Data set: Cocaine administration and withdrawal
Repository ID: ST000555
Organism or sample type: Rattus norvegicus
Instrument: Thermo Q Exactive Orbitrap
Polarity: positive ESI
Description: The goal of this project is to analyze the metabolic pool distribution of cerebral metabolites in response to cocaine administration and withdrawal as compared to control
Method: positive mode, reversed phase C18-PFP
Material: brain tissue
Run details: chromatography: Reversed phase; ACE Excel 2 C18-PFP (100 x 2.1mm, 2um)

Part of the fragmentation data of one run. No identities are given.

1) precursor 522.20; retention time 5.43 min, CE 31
# Product m/z, Int.
215.78, 1
216.77, 16
288.91, 54
360.37, 5
360.99, 9
391.26, 3
432.31, 2
432.95, 10
504.27, 17
505.02, 100

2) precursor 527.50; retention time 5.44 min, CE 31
# Product m/z, Int.
221.02, 13
289.95, 10
355.06, 9
473.25, 20
481.05, 22
482.34, 18
494.29, 11
509.05, 100
517.86, 12
527.59, 27

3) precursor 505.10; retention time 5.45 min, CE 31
# Product m/z, Int.
445.13, 53
447.47, 28
460.50, 24
461.58, 22
472.49, 30
473.37, 57
474.58, 40
486.26, 62
487.36, 100
490.98, 28

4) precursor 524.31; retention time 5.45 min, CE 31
# Product m/z, Int.
216.41, 6
217.08, 5
288.92, 26
289.91, 24
361.05, 6
361.96, 9
433.81, 13
505.44, 24
506.06, 100
507.19, 7

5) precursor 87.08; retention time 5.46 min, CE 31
# Product m/z, Int.
55.08, 100
57.15, 10
59.00, 1
69.10, 53
87.13, 2

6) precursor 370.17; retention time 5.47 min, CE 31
# Product m/z, Int.
135.17, 49
147.18, 59
161.22, 56
175.15, 48
215.16, 78
233.25, 60
243.37, 100
259.29, 54
261.17, 47
311.09, 45

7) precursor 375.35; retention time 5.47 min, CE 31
# Product m/z, Int.
221.38, 26
235.10, 31
249.17, 83
288.38, 31
329.17, 54
333.28, 27
343.26, 78
346.12, 26
356.21, 30
357.38, 100

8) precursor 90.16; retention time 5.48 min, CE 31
# Product m/z, Int.
58.04, 2
61.35, 31
62.01, 54
70.30, 1
72.11, 100
73.15, 6
90.21, 8

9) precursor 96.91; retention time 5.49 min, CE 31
# Product m/z, Int.
55.09, 29
68.59, 14
69.20, 100
79.16, 29
97.27, 9

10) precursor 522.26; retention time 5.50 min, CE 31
# Product m/z, Int.
184.10, 35
215.85, 2
216.70, 11
288.90, 46
360.48, 3
361.09, 8
432.39, 2
433.01, 8
504.11, 12
504.94, 100

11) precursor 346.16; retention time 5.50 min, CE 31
# Product m/z, Int.
284.99, 3
297.25, 1
311.28, 21
313.06, 6
314.03, 1
327.12, 2
329.06, 100

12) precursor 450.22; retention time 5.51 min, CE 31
# Product m/z, Int.
144.87, 19
216.81, 8
289.00, 33
361.03, 15
403.28, 5
405.30, 5
417.25, 9
419.30, 4
431.29, 9
432.90, 100

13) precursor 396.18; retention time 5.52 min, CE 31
# Product m/z, Int.
153.14, 64
264.69, 50
277.24, 30
287.28, 42
363.14, 85
364.07, 30
365.10, 28
377.26, 70
378.39, 46
379.27, 100

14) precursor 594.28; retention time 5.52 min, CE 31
# Product m/z, Int.
216.67, 11
288.39, 11
289.08, 59
360.26, 5
361.02, 19
432.06, 3
432.95, 22
505.00, 13
576.34, 15
577.15, 100

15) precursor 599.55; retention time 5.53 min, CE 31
# Product m/z, Int.
289.11, 20
291.63, 29
353.07, 21
527.35, 32
547.00, 20
567.25, 22
580.37, 48
581.09, 100
582.83, 23
599.57, 95

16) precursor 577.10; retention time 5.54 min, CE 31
# Product m/z, Int.
265.33, 7
461.19, 4
517.24, 3
526.74, 3
543.50, 5
544.66, 6
557.58, 6
558.55, 10
559.54, 8
575.48, 100

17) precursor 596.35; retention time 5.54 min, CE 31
# Product m/z, Int.
216.77, 9
288.92, 38
289.95, 31
360.79, 11
361.84, 14
432.92, 11
433.90, 16
505.90, 14
577.48, 42
578.09, 100

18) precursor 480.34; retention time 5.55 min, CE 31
# Product m/z, Int.
265.33, 1
308.47, 1
339.33, 80
419.20, 9
447.34, 2
462.15, 100

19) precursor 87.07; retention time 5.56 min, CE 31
# Product m/z, Int.
55.07, 100
57.15, 7
59.10, 2
69.16, 68
87.13, 2

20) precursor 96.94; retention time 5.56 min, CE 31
# Product m/z, Int.
55.17, 100
67.99, 37
69.08, 50
70.09, 11
78.93, 14
97.24, 27

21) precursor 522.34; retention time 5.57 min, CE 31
# Product m/z, Int.
184.09, 16
208.19, 18
209.29, 14
216.29, 11
289.02, 54
360.84, 14
433.01, 13
503.55, 19
504.42, 66
505.05, 100

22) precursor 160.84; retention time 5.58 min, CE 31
# Product m/z, Int.
114.24, 4
115.15, 3
117.12, 11
118.20, 3
128.00, 18
129.05, 100
133.17, 5
142.06, 8
143.08, 15
144.12, 3

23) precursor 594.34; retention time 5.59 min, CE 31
# Product m/z, Int.
216.12, 8
216.79, 11
288.35, 14
288.99, 57
360.94, 21
433.07, 20
504.97, 14
561.37, 14
576.40, 12
577.04, 100

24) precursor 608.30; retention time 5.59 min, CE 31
# Product m/z, Int.
311.28, 20
312.31, 16
317.32, 8
336.22, 7
572.53, 18
575.38, 10
588.91, 13
589.79, 41
590.45, 100
591.35, 7

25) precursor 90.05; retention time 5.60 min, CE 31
# Product m/z, Int.
55.07, 2
58.18, 2
60.37, 4
61.25, 15
62.03, 38
72.06, 100
73.02, 9
90.12, 2

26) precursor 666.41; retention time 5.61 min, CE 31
# Product m/z, Int.
216.64, 14
288.41, 20
289.03, 76
360.28, 10
360.96, 25
432.88, 43
504.93, 27
576.88, 19
648.33, 18
649.06, 100

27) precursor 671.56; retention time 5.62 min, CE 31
# Product m/z, Int.
303.30, 64
341.40, 16
362.79, 25
371.50, 18
489.35, 16
599.55, 37
621.19, 36
635.36, 24
639.09, 48
653.12, 100

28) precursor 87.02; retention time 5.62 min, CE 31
# Product m/z, Int.
55.07, 100
57.09, 10
59.13, 2
69.05, 57
87.17, 2

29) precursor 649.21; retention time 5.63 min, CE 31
# Product m/z, Int.
321.31, 25
344.40, 10
594.37, 11
603.71, 11
604.75, 10
615.69, 30
616.99, 19
630.60, 11
631.47, 20
647.62, 100

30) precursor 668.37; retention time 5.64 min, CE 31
# Product m/z, Int.
288.92, 38
289.91, 29
360.98, 13
361.91, 15
433.18, 17
434.03, 14
506.09, 14
578.16, 11
649.34, 17
650.08, 100

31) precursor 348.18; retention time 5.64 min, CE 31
# Product m/z, Int.
291.11, 38
297.43, 40
305.32, 28
315.13, 40
317.29, 37
327.23, 27
329.26, 100
330.55, 51
331.17, 53
343.06, 43

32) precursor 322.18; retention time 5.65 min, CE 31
# Product m/z, Int.
135.14, 3
161.20, 4
203.23, 4
207.20, 5
221.14, 11
223.21, 3
235.20, 4
269.24, 10
287.28, 13
305.26, 100

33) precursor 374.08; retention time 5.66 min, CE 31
# Product m/z, Int.
313.12, 9
331.08, 11
339.27, 28
341.21, 15
342.35, 7
343.07, 12
344.11, 6
345.07, 12
355.18, 13
357.08, 100

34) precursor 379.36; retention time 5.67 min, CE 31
# Product m/z, Int.
144.94, 13
216.57, 11
288.96, 22
322.38, 2
333.21, 3
343.39, 3
346.22, 9
347.40, 10
360.90, 100
361.92, 19

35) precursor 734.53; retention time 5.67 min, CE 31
# Product m/z, Int.
349.27, 35
578.58, 32
647.51, 26
661.56, 31
671.38, 28
701.56, 88
702.64, 39
715.80, 100
716.64, 33
717.48, 44

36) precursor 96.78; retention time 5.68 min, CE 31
# Product m/z, Int.
55.13, 100
69.13, 52
79.10, 40

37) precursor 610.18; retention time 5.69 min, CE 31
# Product m/z, Int.
355.13, 5
560.54, 6
573.72, 2
575.48, 7
576.86, 3
577.50, 2
578.74, 3
591.25, 39
592.19, 100
593.34, 9

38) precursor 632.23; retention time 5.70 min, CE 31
# Product m/z, Int.
319.44, 27
557.33, 23
558.70, 24
569.64, 21
599.45, 77
600.52, 29
612.64, 20
613.51, 100
614.85, 45
615.63, 32

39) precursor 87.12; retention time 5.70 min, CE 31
# Product m/z, Int.
55.06, 100
57.09, 10
59.07, 2
69.14, 65
87.08, 1

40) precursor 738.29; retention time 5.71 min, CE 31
# Product m/z, Int.
288.44, 30
289.09, 90
360.95, 38
432.80, 49
505.01, 30
576.83, 31
648.49, 11
649.39, 10
695.43, 16
721.10, 100

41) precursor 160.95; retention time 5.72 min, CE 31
# Product m/z, Int.
114.21, 2
116.94, 7
118.13, 2
119.18, 1
128.02, 6
129.01, 100
133.16, 2
142.07, 3
143.05, 8
144.13, 2

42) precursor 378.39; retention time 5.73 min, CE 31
# Product m/z, Int.
145.02, 18
180.91, 28
216.86, 21
224.57, 13
261.31, 15
288.93, 27
347.31, 32
359.22, 15
360.43, 22
361.07, 100

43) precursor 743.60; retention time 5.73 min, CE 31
# Product m/z, Int.
399.68, 41
663.86, 35
669.43, 28
679.03, 28
682.87, 30
710.27, 54
711.53, 83
712.58, 42
724.54, 81
725.30, 100

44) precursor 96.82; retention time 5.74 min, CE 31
# Product m/z, Int.
55.23, 100
69.24, 45
79.02, 60
81.22, 15

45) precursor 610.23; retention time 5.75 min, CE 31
# Product m/z, Int.
267.09, 22
281.18, 18
339.36, 10
355.00, 100
356.14, 11
575.45, 44
579.51, 11
591.24, 81
592.17, 71
593.22, 65

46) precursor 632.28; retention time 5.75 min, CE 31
# Product m/z, Int.
585.15, 15
597.53, 19
599.33, 100
600.49, 33
613.52, 61
614.39, 30
615.38, 37
616.71, 23
622.19, 20
632.58, 24

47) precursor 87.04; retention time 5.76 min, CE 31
# Product m/z, Int.
55.15, 100
57.07, 11
69.14, 55
87.28, 1

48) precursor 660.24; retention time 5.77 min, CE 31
# Product m/z, Int.
528.98, 14
599.05, 24
600.65, 15
602.47, 17
614.69, 13
627.40, 100
628.37, 30
629.60, 22
641.58, 59
642.56, 27

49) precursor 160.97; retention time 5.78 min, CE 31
# Product m/z, Int.
101.09, 1
117.02, 4
128.26, 8
129.04, 100
133.13, 1
142.06, 1
143.06, 4
144.15, 1

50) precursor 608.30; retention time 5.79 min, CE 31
# Product m/z, Int.
339.31, 32
340.40, 35
551.25, 13
557.32, 7
574.76, 17
575.44, 23
588.27, 9
589.57, 53
590.39, 100
591.43, 11

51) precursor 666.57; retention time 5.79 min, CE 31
# Product m/z, Int.
288.93, 64
327.36, 21
360.84, 32
383.36, 19
505.05, 22
605.51, 17
633.57, 22
647.48, 57
648.25, 20
649.14, 100

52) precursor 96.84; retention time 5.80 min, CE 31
# Product m/z, Int.
51.30, 28
55.20, 71
69.08, 100
70.25, 39
78.13, 21
79.07, 18

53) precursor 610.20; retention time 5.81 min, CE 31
# Product m/z, Int.
267.08, 7
311.27, 25
339.33, 30
355.16, 20
560.38, 6
575.45, 40
577.25, 14
591.44, 42
592.27, 100
593.37, 41

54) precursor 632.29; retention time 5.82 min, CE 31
# Product m/z, Int.
341.41, 16
393.38, 100
395.37, 96
410.49, 16
412.68, 27
599.45, 64
600.49, 38
612.39, 12
613.63, 31
617.45, 20

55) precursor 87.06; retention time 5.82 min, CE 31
# Product m/z, Int.
55.08, 100
57.14, 9
69.15, 49
87.10, 1

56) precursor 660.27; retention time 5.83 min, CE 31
# Product m/z, Int.
291.32, 34
339.32, 21
421.31, 61
533.38, 27
561.41, 33
603.38, 30
627.42, 100
628.48, 38
641.54, 39
642.53, 23

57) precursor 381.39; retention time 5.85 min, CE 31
# Product m/z, Int.
164.19, 20
263.73, 28
309.61, 21
321.35, 27
337.46, 20
339.20, 100
348.38, 48
349.31, 58
362.66, 30
363.46, 63

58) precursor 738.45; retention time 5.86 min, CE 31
# Product m/z, Int.
591.53, 40
674.37, 31
677.45, 26
679.49, 68
695.17, 100
705.43, 61
706.49, 32
719.38, 46
720.49, 50
721.58, 41

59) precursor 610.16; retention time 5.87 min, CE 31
# Product m/z, Int.
311.34, 63
339.23, 77
355.11, 21
574.56, 25
575.47, 62
577.41, 22
590.69, 20
591.30, 65
592.19, 100
593.37, 76

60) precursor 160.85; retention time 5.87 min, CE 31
# Product m/z, Int.
101.07, 1
114.15, 1
115.14, 1
117.06, 5
128.02, 8
128.99, 100
133.12, 1
142.01, 3
143.06, 8
144.11, 2

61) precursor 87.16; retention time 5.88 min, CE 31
# Product m/z, Int.
55.08, 100
57.09, 10
59.13, 2
69.07, 55
87.13, 2

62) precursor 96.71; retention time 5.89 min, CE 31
# Product m/z, Int.
55.39, 88
69.12, 100
79.24, 57

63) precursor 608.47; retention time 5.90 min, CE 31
# Product m/z, Int.
267.05, 35
337.19, 26
549.21, 32
563.34, 23
575.38, 100
577.66, 30
589.34, 58
590.35, 83
591.21, 46
592.23, 32

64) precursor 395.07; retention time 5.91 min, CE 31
# Product m/z, Int.
152.08, 6
153.04, 100
263.97, 8
264.90, 32
362.21, 4
363.23, 3
377.29, 2
395.32, 2

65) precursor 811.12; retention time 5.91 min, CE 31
# Product m/z, Int.
417.30, 100

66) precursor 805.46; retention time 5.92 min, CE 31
# Product m/z, Int.
378.13, 39
383.64, 64
521.40, 33
691.27, 49
716.46, 68
718.11, 32
731.48, 42
744.91, 39
785.64, 43
803.71, 100

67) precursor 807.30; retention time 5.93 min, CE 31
# Product m/z, Int.
305.21, 29
609.11, 85
713.67, 33
733.46, 71
743.15, 37
759.53, 56
786.22, 40
788.33, 37
789.42, 100
805.64, 73

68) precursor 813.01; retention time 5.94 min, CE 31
# Product m/z, Int.
417.28, 100
418.29, 12

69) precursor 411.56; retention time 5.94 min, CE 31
# Product m/z, Int.
298.88, 29
338.97, 34
350.29, 100
351.09, 23
381.02, 25
389.52, 51
391.32, 31
392.99, 36
396.07, 20
396.97, 42

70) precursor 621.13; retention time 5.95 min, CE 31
# Product m/z, Int.
311.17, 12
366.22, 11
367.22, 36
422.09, 27
423.11, 100
424.08, 43
465.11, 13
577.25, 36
578.29, 13
579.26, 14

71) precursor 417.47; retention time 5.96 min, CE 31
# Product m/z, Int.
175.09, 7
304.50, 7
305.28, 100
306.29, 14
360.45, 5
371.43, 2
398.69, 1
404.51, 4

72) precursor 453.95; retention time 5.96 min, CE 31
# Product m/z, Int.
255.14, 34
297.30, 43
340.93, 33
363.83, 88
403.43, 45
408.93, 46
421.28, 100
426.88, 38
435.38, 62
436.35, 45

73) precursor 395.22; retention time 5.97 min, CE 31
# Product m/z, Int.
153.07, 100
264.09, 4
264.82, 22

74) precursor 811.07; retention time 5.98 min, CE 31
# Product m/z, Int.
417.26, 100

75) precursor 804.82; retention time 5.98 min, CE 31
# Product m/z, Int.
649.17, 42
662.32, 41
761.43, 55
771.41, 82
772.62, 60
774.28, 64
780.14, 39
785.36, 100
786.54, 50
787.40, 75

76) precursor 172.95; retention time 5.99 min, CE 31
# Product m/z, Int.
141.09, 100
158.84, 1

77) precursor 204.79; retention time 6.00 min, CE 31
# Product m/z, Int.
159.08, 6
160.32, 17
160.97, 100
170.11, 24
172.34, 10
172.99, 22
179.03, 21
186.31, 17
187.08, 62
188.10, 6

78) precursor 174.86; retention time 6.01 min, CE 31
# Product m/z, Int.
142.20, 3
143.06, 100
160.77, 1

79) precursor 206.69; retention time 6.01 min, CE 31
# Product m/z, Int.
160.94, 37
162.01, 24
163.06, 56
173.97, 78
174.95, 100
176.99, 39
179.06, 39
188.12, 16
189.06, 25
192.00, 13

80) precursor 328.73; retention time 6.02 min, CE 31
# Product m/z, Int.
294.90, 2
296.70, 100
313.83, 2
314.68, 8

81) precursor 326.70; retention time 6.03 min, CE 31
# Product m/z, Int.
294.76, 100
312.02, 2
312.63, 7

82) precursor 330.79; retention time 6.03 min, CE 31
# Product m/z, Int.
297.74, 23
298.77, 100
315.74, 4
316.65, 9

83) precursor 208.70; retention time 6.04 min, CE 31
# Product m/z, Int.
163.10, 17
164.02, 12
165.08, 29
167.04, 20
176.03, 31
177.03, 83
179.01, 100
190.06, 17
191.00, 30
194.96, 19

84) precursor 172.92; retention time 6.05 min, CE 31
# Product m/z, Int.
141.08, 100
158.89, 1

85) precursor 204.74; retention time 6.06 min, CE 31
# Product m/z, Int.
158.09, 6
160.06, 8
160.95, 100
170.10, 14
171.94, 7
172.94, 6
177.06, 5
178.91, 27
186.04, 11
187.08, 53

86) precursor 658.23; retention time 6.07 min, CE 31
# Product m/z, Int.
337.41, 30
347.31, 20
611.11, 28
623.41, 23
624.68, 22
626.60, 20
639.26, 38
641.10, 100
641.85, 27
642.95, 22

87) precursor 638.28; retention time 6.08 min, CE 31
# Product m/z, Int.
325.21, 49
352.50, 66
353.25, 100
381.30, 50
591.01, 54
605.25, 51
607.03, 51
619.27, 75
620.46, 55
621.34, 51

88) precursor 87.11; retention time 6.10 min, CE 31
# Product m/z, Int.
55.08, 100
57.17, 9
69.16, 47
87.11, 2

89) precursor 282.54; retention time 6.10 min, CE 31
# Product m/z, Int.
153.13, 30
176.96, 29
223.05, 36
237.01, 61
239.04, 43
249.92, 69
251.00, 100
252.96, 24
264.45, 46
265.17, 90

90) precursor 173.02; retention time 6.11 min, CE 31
# Product m/z, Int.
141.06, 100
158.75, 1

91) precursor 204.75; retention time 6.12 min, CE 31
# Product m/z, Int.
158.02, 8
159.98, 8
160.97, 100
170.10, 13
171.97, 12
173.00, 6
177.05, 6
179.07, 23
186.01, 23
187.07, 52

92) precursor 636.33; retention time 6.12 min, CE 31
# Product m/z, Int.
575.16, 28
575.97, 28
577.58, 27
588.99, 30
591.01, 40
601.50, 44
603.40, 100
604.84, 34
617.35, 73
619.35, 42

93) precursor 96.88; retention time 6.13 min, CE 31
# Product m/z, Int.
55.22, 46
67.24, 18
69.12, 100
79.17, 17

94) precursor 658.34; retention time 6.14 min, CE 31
# Product m/z, Int.
337.31, 23
339.31, 32
477.20, 23
607.78, 25
611.42, 28
625.48, 48
627.58, 25
639.00, 26
639.66, 37
641.46, 100

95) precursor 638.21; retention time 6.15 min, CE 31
# Product m/z, Int.
339.21, 36
578.92, 32
591.00, 55
602.50, 62
604.60, 49
614.27, 31
619.11, 77
619.81, 100
620.76, 43
623.14, 48

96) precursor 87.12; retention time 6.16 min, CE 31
# Product m/z, Int.
55.07, 100
57.15, 10
59.10, 2
69.08, 50
87.21, 1

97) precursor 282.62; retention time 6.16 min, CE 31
# Product m/z, Int.
153.14, 100
177.03, 23
222.95, 37
236.01, 21
236.96, 59
239.06, 34
250.00, 75
251.03, 95
264.38, 41
265.09, 94

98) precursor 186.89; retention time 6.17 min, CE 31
# Product m/z, Int.
129.13, 11
141.04, 11
141.91, 11
142.95, 14
154.20, 23
155.12, 100
159.06, 11
168.20, 20
169.11, 49
170.08, 24

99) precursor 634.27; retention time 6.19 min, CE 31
# Product m/z, Int.
549.44, 27
588.33, 38
590.93, 28
600.93, 69
601.63, 43
602.44, 60
615.61, 100
616.69, 25
617.61, 34
624.24, 25

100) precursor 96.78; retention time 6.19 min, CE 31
# Product m/z, Int.
55.07, 100
67.06, 23
69.24, 52
79.34, 9
96.66, 32

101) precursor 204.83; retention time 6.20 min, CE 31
# Product m/z, Int.
158.15, 4
160.16, 5
160.98, 100
170.16, 4
171.98, 8
173.02, 4
177.00, 6
179.00, 27
186.09, 17
187.13, 21

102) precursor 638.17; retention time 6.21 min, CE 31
# Product m/z, Int.
592.27, 48
594.95, 40
601.43, 49
602.50, 44
604.76, 100
605.59, 71
618.70, 56
619.48, 95
620.45, 90
621.80, 52

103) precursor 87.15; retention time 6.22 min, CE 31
# Product m/z, Int.
55.06, 100
57.13, 11
59.13, 1
69.13, 52
87.17, 1

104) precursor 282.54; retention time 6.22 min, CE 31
# Product m/z, Int.
222.99, 26
236.99, 54
238.04, 23
239.01, 33
249.95, 74
251.04, 100
253.94, 23
254.92, 23
264.13, 38
265.13, 85

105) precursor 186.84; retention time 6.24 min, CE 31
# Product m/z, Int.
111.17, 9
123.19, 10
143.11, 16
151.10, 9
153.96, 13
155.03, 61
168.21, 32
169.05, 100
170.01, 9
187.07, 11

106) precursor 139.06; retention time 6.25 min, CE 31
# Product m/z, Int.
107.05, 69
121.04, 100
125.00, 13
138.99, 14

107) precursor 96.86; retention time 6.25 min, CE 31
# Product m/z, Int.
55.38, 24
67.32, 9
69.09, 52
79.15, 100
97.09, 14

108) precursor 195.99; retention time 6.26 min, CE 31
# Product m/z, Int.
163.96, 100
166.98, 1
176.97, 1
178.04, 3
181.61, 2

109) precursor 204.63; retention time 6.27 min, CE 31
# Product m/z, Int.
160.07, 12
160.96, 100
170.13, 14
171.98, 28
172.97, 21
174.96, 12
176.94, 12
179.01, 27
186.06, 46
187.04, 60

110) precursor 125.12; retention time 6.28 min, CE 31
# Product m/z, Int.
93.05, 11
107.03, 100
124.99, 11

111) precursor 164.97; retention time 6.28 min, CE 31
# Product m/z, Int.
105.08, 1
117.98, 17
119.08, 2
131.98, 77
132.98, 100
133.98, 44
134.92, 3
149.91, 4
150.95, 2

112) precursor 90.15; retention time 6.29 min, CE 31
# Product m/z, Int.
57.14, 1
58.17, 8
61.27, 25
62.09, 43
70.10, 1
72.03, 100
73.12, 5
79.18, 2
90.14, 1

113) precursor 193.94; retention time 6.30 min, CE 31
# Product m/z, Int.
135.13, 25
147.10, 40
148.98, 67
161.04, 30
162.02, 100
163.01, 25
165.00, 69
175.06, 66
176.29, 23
177.17, 19

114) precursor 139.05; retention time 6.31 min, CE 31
# Product m/z, Int.
81.19, 1
83.00, 2
93.08, 2
95.08, 2
107.05, 54
110.03, 1
111.11, 1
121.07, 100
125.05, 10
139.11, 11

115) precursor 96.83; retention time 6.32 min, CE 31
# Product m/z, Int.
55.08, 55
67.50, 11
68.17, 3
69.14, 88
79.15, 100
97.18, 24

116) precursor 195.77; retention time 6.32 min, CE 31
# Product m/z, Int.
164.05, 100
181.70, 1

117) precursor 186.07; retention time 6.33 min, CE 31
# Product m/z, Int.
110.06, 30
139.11, 6
143.09, 6
153.87, 100
157.09, 8
167.05, 27
168.07, 11
168.96, 15
169.98, 6
171.93, 5

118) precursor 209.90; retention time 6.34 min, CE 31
# Product m/z, Int.
139.06, 10
163.05, 3
163.98, 9
167.06, 11
177.15, 12
177.95, 100
179.91, 9
181.95, 6
191.05, 6
192.06, 8
